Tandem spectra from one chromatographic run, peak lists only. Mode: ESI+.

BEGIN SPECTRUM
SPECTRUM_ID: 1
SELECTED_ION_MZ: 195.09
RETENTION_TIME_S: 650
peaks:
88.9560 = 17
106.9633 = 7
125.0731 = 3
130.9005 = 4
132.9904 = 12
134.9831 = 19
137.8732 = 61
139.1333 = 6
149.0579 = 39
150.9536 = 5
154.0569 = 4
162.9552 = 15
165.0034 = 6
167.0687 = 21
176.9589 = 100
180.0540 = 11
END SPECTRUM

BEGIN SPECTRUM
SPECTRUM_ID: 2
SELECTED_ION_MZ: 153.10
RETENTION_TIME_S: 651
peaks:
80.9505 = 4
83.8804 = 4
93.1148 = 26
94.9825 = 13
96.9898 = 9
109.0504 = 5
111.0433 = 10
120.9725 = 47
125.0394 = 58
134.8853 = 100
135.8747 = 18
END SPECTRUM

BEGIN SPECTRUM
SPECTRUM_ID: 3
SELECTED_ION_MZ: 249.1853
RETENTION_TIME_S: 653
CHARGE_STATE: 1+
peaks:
132.9643 = 6
146.9140 = 4
161.0247 = 5
167.0497 = 5
172.9627 = 9
174.9677 = 47
176.9457 = 3
187.0054 = 7
188.9980 = 31
190.9693 = 15
192.9555 = 15
202.9933 = 15
204.9270 = 4
207.0213 = 11
213.0757 = 5
221.0552 = 4
230.9832 = 100
END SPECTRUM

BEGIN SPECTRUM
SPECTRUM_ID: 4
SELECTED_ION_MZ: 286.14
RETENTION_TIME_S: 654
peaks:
94.9517 = 3
120.0527 = 7
143.9462 = 4
153.9236 = 6
179.9353 = 3
183.0476 = 3
184.2096 = 7
186.1013 = 6
186.9812 = 5
187.9189 = 6
190.1060 = 4
200.0302 = 7
201.0903 = 11
203.1269 = 5
207.8739 = 6
212.1280 = 11
214.1302 = 5
222.1514 = 45
224.0292 = 50
226.1456 = 25
226.9759 = 8
228.1798 = 7
229.2817 = 12
230.0168 = 4
240.0874 = 46
241.2669 = 5
241.9009 = 17
244.0138 = 34
250.1419 = 5
252.9521 = 3
253.9771 = 26
256.9500 = 16
258.0796 = 56
268.0052 = 100
268.9448 = 18
271.0478 = 14
END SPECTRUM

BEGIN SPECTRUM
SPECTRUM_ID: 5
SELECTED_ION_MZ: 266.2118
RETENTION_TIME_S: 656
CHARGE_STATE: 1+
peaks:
222.0918 = 4
233.0187 = 49
250.0004 = 16
250.9422 = 100
END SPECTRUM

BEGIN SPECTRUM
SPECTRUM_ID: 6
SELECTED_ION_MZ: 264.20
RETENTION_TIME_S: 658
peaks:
164.0784 = 3
173.9789 = 3
178.8820 = 17
190.1399 = 9
199.1003 = 4
199.9869 = 16
203.9550 = 9
207.1531 = 5
207.9649 = 4
218.1804 = 12
219.0042 = 17
220.1522 = 4
222.0710 = 10
228.9698 = 10
232.0003 = 8
234.0976 = 7
236.0684 = 10
246.0636 = 100
247.1087 = 33
248.9359 = 7
END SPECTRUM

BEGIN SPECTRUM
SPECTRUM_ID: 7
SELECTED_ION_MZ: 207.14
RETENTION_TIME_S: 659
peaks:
71.9162 = 8
72.9594 = 16
88.9842 = 9
104.9971 = 4
107.0968 = 5
108.9549 = 8
116.9631 = 7
120.9065 = 4
123.0972 = 9
124.8570 = 5
129.0054 = 27
130.9561 = 42
131.8439 = 3
133.0716 = 30
135.1766 = 4
136.0900 = 5
137.0018 = 10
145.0306 = 15
146.9209 = 31
149.0837 = 17
150.9520 = 98
161.0822 = 28
165.0275 = 29
170.9860 = 7
174.9864 = 23
177.0226 = 11
178.8859 = 27
189.0447 = 100
191.0375 = 18
191.8879 = 5
END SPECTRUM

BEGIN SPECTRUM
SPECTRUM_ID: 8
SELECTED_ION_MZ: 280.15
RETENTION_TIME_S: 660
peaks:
142.8858 = 6
160.0476 = 6
195.9520 = 6
201.9999 = 10
206.0320 = 5
219.8925 = 21
222.2458 = 4
224.0157 = 29
233.9881 = 39
236.0902 = 6
237.2155 = 9
238.1144 = 9
239.2351 = 3
244.1446 = 5
245.1199 = 13
247.9834 = 41
251.2980 = 17
252.0450 = 16
262.0639 = 100
263.1505 = 30
264.9741 = 4
271.0799 = 5
END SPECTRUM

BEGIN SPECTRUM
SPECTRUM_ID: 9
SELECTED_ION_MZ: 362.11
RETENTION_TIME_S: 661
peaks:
263.1019 = 5
275.9229 = 63
281.1166 = 4
299.0462 = 4
302.0767 = 3
316.0273 = 100
326.1290 = 9
326.9630 = 24
330.0124 = 9
330.8876 = 27
344.0670 = 88
345.0748 = 47
END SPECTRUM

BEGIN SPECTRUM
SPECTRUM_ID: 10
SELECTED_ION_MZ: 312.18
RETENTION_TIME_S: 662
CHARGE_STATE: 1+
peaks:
137.9569 = 16
165.9615 = 30
267.9925 = 22
284.9211 = 5
286.0185 = 10
296.0365 = 100
END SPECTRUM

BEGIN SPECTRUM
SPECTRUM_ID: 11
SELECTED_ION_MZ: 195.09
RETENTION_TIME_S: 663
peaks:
85.0553 = 4
88.8678 = 24
108.9895 = 5
111.0143 = 28
133.0028 = 41
134.9686 = 23
136.0731 = 3
137.0665 = 6
137.9418 = 67
139.0557 = 12
148.9715 = 29
151.0208 = 18
152.9482 = 17
162.9805 = 31
166.9924 = 36
176.9461 = 100
179.9373 = 7
END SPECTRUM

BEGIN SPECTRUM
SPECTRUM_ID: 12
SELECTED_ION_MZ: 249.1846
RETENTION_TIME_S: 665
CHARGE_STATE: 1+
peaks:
133.0440 = 4
147.0010 = 3
150.9910 = 7
160.9347 = 7
162.9371 = 5
172.9929 = 7
174.9415 = 15
186.9748 = 5
188.9526 = 25
190.9741 = 6
193.0760 = 5
202.9967 = 11
205.0732 = 4
206.9568 = 17
212.9604 = 12
231.0288 = 100
END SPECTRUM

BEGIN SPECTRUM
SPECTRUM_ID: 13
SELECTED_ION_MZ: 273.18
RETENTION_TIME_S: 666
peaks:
157.0792 = 6
158.8988 = 3
167.0095 = 4
171.0182 = 4
173.0356 = 4
174.9500 = 3
184.9579 = 12
187.0566 = 6
189.0035 = 6
191.0677 = 3
197.0412 = 11
199.0639 = 6
201.1191 = 4
209.0851 = 13
211.1295 = 11
213.0645 = 12
215.1047 = 6
216.9776 = 5
226.9848 = 60
229.1214 = 5
231.0953 = 11
236.9704 = 6
241.0243 = 12
245.0414 = 15
255.0080 = 100
258.0348 = 5
END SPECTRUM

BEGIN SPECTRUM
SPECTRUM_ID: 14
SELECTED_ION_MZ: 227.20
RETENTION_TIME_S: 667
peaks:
83.0614 = 6
94.9387 = 6
121.0810 = 3
122.9967 = 4
133.0540 = 3
135.0315 = 5
143.0372 = 7
148.9666 = 8
152.8405 = 5
154.9257 = 4
157.0718 = 9
158.9388 = 6
164.9408 = 5
166.9775 = 5
169.9940 = 54
170.9213 = 38
174.9778 = 3
176.9345 = 17
180.9100 = 11
183.0804 = 9
183.9596 = 4
185.0029 = 60
191.1307 = 24
194.9826 = 100
195.9187 = 32
198.8538 = 24
209.0421 = 100
210.0606 = 5
END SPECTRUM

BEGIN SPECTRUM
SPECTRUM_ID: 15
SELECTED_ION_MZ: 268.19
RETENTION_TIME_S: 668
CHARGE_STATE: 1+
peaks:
159.0723 = 4
168.8535 = 5
177.0765 = 4
190.9934 = 5
193.0790 = 4
206.1634 = 5
208.0796 = 4
214.2110 = 5
222.0625 = 10
222.9845 = 3
224.1112 = 10
225.8893 = 8
233.0117 = 58
235.9460 = 4
237.0635 = 8
240.0006 = 8
240.9374 = 5
250.0952 = 55
250.9400 = 100
251.9335 = 4
252.9797 = 11
END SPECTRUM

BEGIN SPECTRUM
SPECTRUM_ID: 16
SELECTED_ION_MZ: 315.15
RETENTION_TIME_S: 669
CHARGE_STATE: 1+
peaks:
137.9372 = 6
166.0150 = 23
166.9807 = 37
170.0356 = 5
212.0781 = 5
213.1077 = 3
237.0060 = 3
241.1121 = 3
253.0740 = 6
258.9753 = 4
269.0067 = 21
271.0361 = 6
273.0719 = 4
279.1809 = 6
283.0400 = 4
287.1108 = 9
296.9969 = 100
298.0331 = 7
END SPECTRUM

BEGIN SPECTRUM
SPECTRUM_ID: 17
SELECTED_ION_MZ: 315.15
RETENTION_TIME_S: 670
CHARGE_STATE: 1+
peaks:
73.0302 = 17
149.0235 = 42
150.0266 = 31
166.1230 = 53
167.1254 = 100
180.0147 = 16
197.0747 = 16
207.1967 = 16
212.2013 = 30
269.1906 = 28
275.2216 = 17
297.1297 = 26
297.1859 = 26
END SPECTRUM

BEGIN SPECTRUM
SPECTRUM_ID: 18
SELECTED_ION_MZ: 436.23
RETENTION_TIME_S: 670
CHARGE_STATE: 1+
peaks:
193.1402 = 5
280.9398 = 5
311.2983 = 5
312.1766 = 5
323.2289 = 4
338.2710 = 4
352.2261 = 3
357.2362 = 4
372.0324 = 8
373.1124 = 29
373.7724 = 5
376.1570 = 6
378.2224 = 6
385.3039 = 4
390.1110 = 15
390.9482 = 4
400.2964 = 17
401.1167 = 19
408.2882 = 11
418.1163 = 100
418.9738 = 67
427.0086 = 46
END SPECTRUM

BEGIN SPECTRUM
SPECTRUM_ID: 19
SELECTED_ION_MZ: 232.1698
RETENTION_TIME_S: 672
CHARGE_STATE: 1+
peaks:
127.8999 = 4
150.0157 = 3
159.9751 = 5
174.1308 = 5
175.0496 = 3
175.9526 = 4
177.9910 = 9
188.0137 = 16
192.0882 = 15
202.1182 = 5
206.0353 = 12
216.0662 = 32
216.9945 = 100
END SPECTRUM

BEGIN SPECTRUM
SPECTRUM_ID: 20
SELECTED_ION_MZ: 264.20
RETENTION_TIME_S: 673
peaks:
121.0134 = 3
159.1599 = 4
162.1517 = 3
172.1175 = 7
180.0706 = 4
184.8704 = 3
190.9724 = 4
200.0315 = 7
207.8347 = 10
214.0043 = 3
217.8768 = 6
220.1688 = 9
222.1176 = 5
228.1695 = 4
232.0380 = 8
233.1012 = 3
236.0621 = 28
246.0638 = 100
246.9016 = 14
248.9378 = 10
256.7503 = 3
END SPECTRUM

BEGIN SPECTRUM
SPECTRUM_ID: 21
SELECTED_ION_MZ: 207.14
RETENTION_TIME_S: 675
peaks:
78.9533 = 3
88.9528 = 18
105.0630 = 5
108.9364 = 4
111.0777 = 6
117.0355 = 5
118.9980 = 12
121.0176 = 7
123.0419 = 4
129.0247 = 10
130.8597 = 28
132.9110 = 26
135.0302 = 8
136.8831 = 11
145.0426 = 11
147.0265 = 25
147.9275 = 3
148.9546 = 24
150.8857 = 53
160.9230 = 32
162.9634 = 14
165.0364 = 49
170.9739 = 4
174.9437 = 7
178.9069 = 18
189.0112 = 100
190.9308 = 6
192.0296 = 11
END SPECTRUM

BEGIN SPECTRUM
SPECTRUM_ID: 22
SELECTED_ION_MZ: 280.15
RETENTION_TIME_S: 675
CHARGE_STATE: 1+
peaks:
149.0123 = 4
181.9206 = 5
183.0413 = 4
198.0474 = 4
205.0924 = 3
206.0639 = 11
208.1394 = 6
218.0402 = 6
220.0936 = 13
221.0061 = 3
224.2146 = 6
233.9269 = 31
235.2023 = 6
236.9337 = 6
238.0358 = 5
244.1006 = 7
245.0117 = 22
245.8811 = 3
247.1773 = 5
247.8795 = 79
252.0531 = 10
253.0729 = 4
261.9510 = 100
262.9973 = 71
264.7298 = 7
END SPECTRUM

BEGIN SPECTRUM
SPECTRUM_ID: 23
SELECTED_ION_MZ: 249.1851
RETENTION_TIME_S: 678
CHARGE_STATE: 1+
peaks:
132.9545 = 3
146.9770 = 5
150.9664 = 6
161.0595 = 5
173.0330 = 5
174.8976 = 15
186.9798 = 4
189.0311 = 20
190.9767 = 9
192.9583 = 6
203.0287 = 11
205.0239 = 4
207.0365 = 26
213.1521 = 8
221.0311 = 3
231.0356 = 100
END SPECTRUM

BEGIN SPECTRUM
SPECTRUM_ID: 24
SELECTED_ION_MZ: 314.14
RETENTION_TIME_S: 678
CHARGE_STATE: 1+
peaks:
137.9387 = 15
166.0008 = 100
267.9282 = 18
279.1139 = 21
282.1100 = 3
284.9683 = 3
285.9474 = 5
296.0001 = 90
297.0823 = 15
END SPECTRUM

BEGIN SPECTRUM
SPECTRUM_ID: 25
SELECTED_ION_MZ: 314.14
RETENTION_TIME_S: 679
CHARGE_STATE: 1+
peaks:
66.0763 = 4
73.0452 = 4
74.9418 = 5
79.9738 = 4
84.9810 = 4
95.8605 = 4
138.8352 = 4
149.0231 = 40
165.9111 = 4
166.1224 = 100
175.0222 = 4
199.2005 = 4
216.1283 = 4
279.2320 = 18
296.1294 = 16
314.1386 = 61
END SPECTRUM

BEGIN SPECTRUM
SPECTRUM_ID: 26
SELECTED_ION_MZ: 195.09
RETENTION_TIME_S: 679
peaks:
82.8729 = 4
89.0025 = 12
94.9221 = 3
106.9503 = 9
111.0199 = 7
119.0092 = 3
120.9443 = 7
123.0329 = 6
133.0763 = 22
134.9696 = 28
135.9641 = 6
137.1135 = 6
137.8663 = 52
138.9461 = 4
148.9397 = 28
151.0607 = 8
152.9866 = 6
158.9074 = 9
162.9119 = 100
166.8771 = 52
177.0407 = 82
178.1010 = 4
END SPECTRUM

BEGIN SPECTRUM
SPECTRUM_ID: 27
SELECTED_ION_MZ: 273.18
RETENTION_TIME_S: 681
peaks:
119.9104 = 3
123.1239 = 5
132.8636 = 3
146.9641 = 3
170.9778 = 8
171.8937 = 8
176.9716 = 4
179.0444 = 8
185.0487 = 6
188.9978 = 4
195.0522 = 3
197.0680 = 24
199.0490 = 6
201.1571 = 6
202.9355 = 5
209.0631 = 7
212.8598 = 14
214.9656 = 6
216.9294 = 7
227.0308 = 56
229.1242 = 5
231.1058 = 13
236.9958 = 8
241.0321 = 13
243.9601 = 3
244.9727 = 7
254.9756 = 100
258.0150 = 9
END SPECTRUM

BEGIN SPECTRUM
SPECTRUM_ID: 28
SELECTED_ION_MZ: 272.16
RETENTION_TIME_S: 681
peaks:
113.9009 = 52
120.0202 = 5
146.8969 = 8
173.9456 = 3
198.9265 = 4
201.9207 = 12
214.1500 = 3
225.0291 = 3
226.0864 = 33
229.9304 = 28
237.0188 = 9
244.0531 = 7
253.9505 = 100
254.9399 = 15
END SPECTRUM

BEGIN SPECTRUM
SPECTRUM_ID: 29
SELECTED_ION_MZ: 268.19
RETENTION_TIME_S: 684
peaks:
86.1169 = 9
118.9219 = 5
131.0666 = 4
133.0372 = 6
142.9942 = 5
146.1165 = 6
153.1908 = 4
157.1158 = 7
182.9308 = 29
183.9611 = 13
185.1609 = 6
190.1637 = 6
191.0659 = 16
193.9960 = 9
210.1321 = 13
212.0526 = 15
213.7751 = 6
214.9648 = 4
216.1600 = 5
218.1646 = 9
222.0531 = 26
223.0531 = 16
223.9400 = 11
224.9721 = 34
226.1708 = 22
232.1340 = 16
233.0186 = 38
235.9273 = 29
238.0226 = 12
239.2011 = 5
240.1479 = 25
241.0716 = 10
250.0768 = 94
251.0636 = 100
252.2128 = 4
253.0227 = 40
END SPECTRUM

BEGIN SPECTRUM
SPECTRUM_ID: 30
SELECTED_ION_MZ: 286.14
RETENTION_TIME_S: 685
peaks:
145.0765 = 4
200.8882 = 100
204.0160 = 6
212.0231 = 5
222.0114 = 25
224.0763 = 12
225.8472 = 17
229.0886 = 3
230.0446 = 7
240.0115 = 20
241.9986 = 10
243.2474 = 3
244.0519 = 5
250.1064 = 4
251.0199 = 8
254.0267 = 23
258.0747 = 17
267.9922 = 81
268.9567 = 23
END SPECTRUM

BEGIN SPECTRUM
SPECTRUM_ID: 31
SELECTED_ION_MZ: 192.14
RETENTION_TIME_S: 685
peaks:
115.9581 = 4
118.8632 = 10
155.9963 = 10
173.9866 = 100
174.9816 = 5
END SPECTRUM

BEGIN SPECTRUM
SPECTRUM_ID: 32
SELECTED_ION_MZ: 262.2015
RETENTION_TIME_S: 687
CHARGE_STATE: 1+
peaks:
144.9577 = 3
162.0411 = 4
175.9437 = 9
187.0459 = 3
189.9803 = 4
200.1196 = 8
202.1444 = 3
203.0172 = 4
204.0755 = 4
208.1125 = 12
218.0613 = 10
219.0828 = 8
222.1872 = 10
231.9957 = 9
235.9064 = 11
245.9383 = 100
247.0750 = 15
249.1480 = 5
END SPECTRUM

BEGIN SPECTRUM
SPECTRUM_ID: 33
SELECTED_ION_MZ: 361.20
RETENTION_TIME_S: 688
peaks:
62.9053 = 19
67.9802 = 21
79.0659 = 23
140.0167 = 26
196.9317 = 26
219.1624 = 25
223.0783 = 25
252.7891 = 22
358.9913 = 21
361.2040 = 100
END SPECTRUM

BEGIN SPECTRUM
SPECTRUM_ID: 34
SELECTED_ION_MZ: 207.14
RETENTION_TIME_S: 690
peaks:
71.9393 = 4
88.9303 = 9
90.9278 = 4
106.9157 = 4
109.0673 = 5
111.0040 = 3
115.0233 = 4
116.9505 = 5
118.9520 = 6
122.9913 = 3
129.1723 = 7
130.9538 = 32
133.0192 = 23
134.9061 = 13
136.9749 = 8
145.0514 = 11
147.0017 = 15
148.9586 = 23
150.8909 = 41
160.9388 = 29
163.1391 = 7
165.0661 = 44
175.0422 = 23
178.9296 = 22
188.9009 = 100
190.0317 = 3
191.8178 = 11
END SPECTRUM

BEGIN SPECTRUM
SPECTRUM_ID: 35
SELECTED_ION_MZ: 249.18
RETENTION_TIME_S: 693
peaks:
147.0726 = 3
160.8854 = 5
172.9629 = 4
174.9571 = 14
189.0140 = 19
190.9805 = 6
192.8919 = 5
202.9557 = 8
205.1021 = 4
207.1498 = 6
213.0435 = 6
217.1026 = 3
221.0869 = 4
230.9700 = 100
231.9088 = 4
END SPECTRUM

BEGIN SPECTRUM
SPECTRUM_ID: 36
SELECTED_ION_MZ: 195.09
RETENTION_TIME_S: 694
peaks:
88.9932 = 14
106.9037 = 9
120.9956 = 8
124.9997 = 4
130.9563 = 3
132.9595 = 7
135.1064 = 16
135.9977 = 4
136.9477 = 3
137.9075 = 53
139.0199 = 7
148.9362 = 11
151.0601 = 8
153.0111 = 6
159.0069 = 4
163.0021 = 56
166.9424 = 100
177.0221 = 59
180.0108 = 6
END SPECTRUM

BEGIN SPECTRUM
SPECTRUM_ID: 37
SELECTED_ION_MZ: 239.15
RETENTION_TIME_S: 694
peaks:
78.0360 = 6
88.9815 = 5
91.0125 = 24
91.8670 = 3
119.0633 = 4
131.0143 = 5
132.9753 = 14
135.0218 = 5
137.0453 = 3
146.9640 = 21
148.9541 = 5
151.0682 = 3
154.9372 = 3
156.8920 = 4
158.9045 = 3
161.0178 = 11
165.1059 = 11
171.0031 = 5
174.9742 = 37
179.0533 = 13
180.9426 = 12
182.0011 = 30
183.1470 = 6
187.1767 = 3
189.1352 = 17
193.1858 = 14
194.9801 = 29
196.9418 = 27
203.0890 = 7
206.9506 = 10
211.0879 = 30
220.9737 = 100
222.1668 = 4
224.1080 = 12
END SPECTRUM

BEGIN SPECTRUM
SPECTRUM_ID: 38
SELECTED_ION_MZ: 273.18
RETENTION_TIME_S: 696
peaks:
108.9825 = 5
113.9560 = 4
122.9035 = 10
137.0286 = 3
140.9800 = 5
170.9172 = 5
171.8760 = 16
176.9202 = 4
179.1378 = 20
196.9699 = 48
198.9930 = 6
209.0666 = 4
211.0975 = 4
212.9415 = 15
215.0993 = 6
217.0488 = 5
227.0390 = 30
228.0476 = 7
228.9707 = 5
230.9539 = 10
236.9346 = 4
240.9623 = 13
243.1638 = 4
244.9991 = 11
255.0062 = 100
256.0385 = 5
258.0853 = 5
END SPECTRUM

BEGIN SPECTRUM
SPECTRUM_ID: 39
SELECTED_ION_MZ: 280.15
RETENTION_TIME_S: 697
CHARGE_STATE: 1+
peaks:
147.0994 = 3
149.0503 = 6
164.1541 = 4
164.9191 = 4
167.9177 = 4
181.1306 = 7
195.8675 = 3
200.2121 = 4
202.0130 = 9
206.0444 = 10
212.1066 = 3
215.9720 = 7
220.1807 = 15
222.1786 = 6
227.1597 = 5
233.9820 = 27
234.9255 = 8
236.1035 = 8
236.9939 = 5
238.1878 = 10
245.0962 = 13
246.9738 = 7
247.9913 = 61
252.1658 = 19
262.0650 = 100
262.9241 = 40
265.2031 = 10
END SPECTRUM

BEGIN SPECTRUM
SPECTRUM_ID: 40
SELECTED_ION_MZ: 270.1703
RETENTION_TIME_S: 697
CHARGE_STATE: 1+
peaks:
113.9202 = 36
174.0561 = 4
212.0040 = 5
214.1956 = 4
226.0055 = 17
229.8778 = 7
237.0713 = 4
239.9072 = 4
253.9562 = 100
254.9344 = 11
256.9674 = 5
END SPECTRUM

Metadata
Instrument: LTQ Orbitrap XL
Preparation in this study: LC-HRMS/MS on LTQ Orbitrap XL, positive electrospray ionization mode.
Study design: Non-target screening of polar organic contaminants in Swiss wastewater effluent using high resolution MS/MS.
Material: wastewater effluent
Method: positive mode, LTQ Orbitrap XL
Dataset: Characterising Swiss Wastewater with HR-MS/MS 2014
MassIVE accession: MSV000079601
